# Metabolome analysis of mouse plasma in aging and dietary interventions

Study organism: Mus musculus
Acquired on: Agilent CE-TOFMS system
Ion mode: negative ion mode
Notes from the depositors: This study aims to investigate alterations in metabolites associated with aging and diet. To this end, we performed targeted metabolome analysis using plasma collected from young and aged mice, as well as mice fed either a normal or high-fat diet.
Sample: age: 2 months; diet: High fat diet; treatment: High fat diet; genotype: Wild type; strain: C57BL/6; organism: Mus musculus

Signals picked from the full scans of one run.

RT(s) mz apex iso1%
192 118.407 1.9e3 -
192 121.509 1.7e3 -
193 120.275 5.7e3 -
193 118.787 1.8e3 -
194 118.590 1.9e3 -
194 61.472 1.8e3 -
194 61.354 2.0e3 -
195 61.235 2.2e3 -
195 118.438 2.0e3 -
196 60.184 6.7e3 -
197 61.117 2.7e3 -
197 294.981 1.6e3 -
197 121.817 1.4e3 -
198 60.913 2.6e3 -
198 121.432 1.9e3 -
198 61.628 1.6e3 -
198 60.727 3.2e3 -
198 61.719 1.4e3 -
199 118.831 1.6e3 -
200 60.121 8.7e3 -
200 58.914 4.0e3 -
200 122.036 2.6e3 -
200 61.696 1.6e3 -
200 117.934 1.5e3 -
200 60.781 2.8e3 -
200 194.984 2.1e3 -
200 118.565 1.7e3 -
200 62.062 1.4e3 -
202 119.682 1.2e4 -
202 61.089 3.0e3 -
203 123.989 2.3e3 -
204 60.577 3.8e3 -
206 120.446 4.3e3 -
206 60.554 3.7e3 -
206 123.993 2.0e3 -
206 96.973 1.5e3 -
206 120.190 7.4e3 -
206 118.889 1.7e3 -
209 119.974 6.7e3 -
209 120.651 3.2e3 -
209 60.963 2.4e3 -
209 118.767 1.8e3 -
209 121.701 1.6e3 -
210 59.719 1.2e4 -
210 118.590 1.8e3 -
210 118.628 1.7e3 -
210 121.586 1.6e3 -
210 155.004 1.5e3 -
210 60.699 3.1e3 -
210 122.036 2.8e3 -
210 121.343 2.0e3 -
211 60.166 6.9e3 -
211 61.313 2.0e3 -
212 92.133 1.0e4 9
212 118.927 1.9e3 -
212 61.418 1.8e3 -
212 58.758 4.1e3 -
212 60.944 2.5e3 -
212 92.442 2.4e3 -
212 92.498 2.0e3 -
212 92.559 1.8e3 -
212 61.787 1.5e3 -
213 60.121 8.5e3 -
213 59.886 8.1e3 -
213 194.989 2.0e3 -
214 58.687 3.9e3 -
214 121.143 2.7e3 -
214 118.109 2.0e3 -
214 59.931 7.8e3 -
214 120.173 7.3e3 -
216 60.166 6.9e3 -
216 120.754 2.9e3 -
216 121.522 1.9e3 -
217 120.626 3.3e3 -
217 77.021 2.2e3 -
218 58.532 3.0e3 -
218 60.899 2.5e3 -
218 121.573 1.6e3 -
218 60.369 4.7e3 -
219 58.794 4.0e3 -
219 118.717 1.6e3 -
220 58.856 4.1e3 -
221 120.173 7.4e3 -
221 94.016 4.4e3 -
221 61.436 1.8e3 -
222 92.147 9.5e3 -
222 60.184 6.6e3 -
222 60.546 3.6e3 -
222 60.695 3.1e3 -
222 61.090 3.1e3 -
222 60.881 2.6e3 -
222 62.032 2.4e3 -
222 120.958 2.3e3 -
222 123.993 2.2e3 -
222 60.917 2.7e3 -
223 60.305 5.6e3 -
224 92.191 5.0e3 -
224 118.628 1.8e3 -
224 61.518 1.7e3 -
224 60.935 2.5e3 -
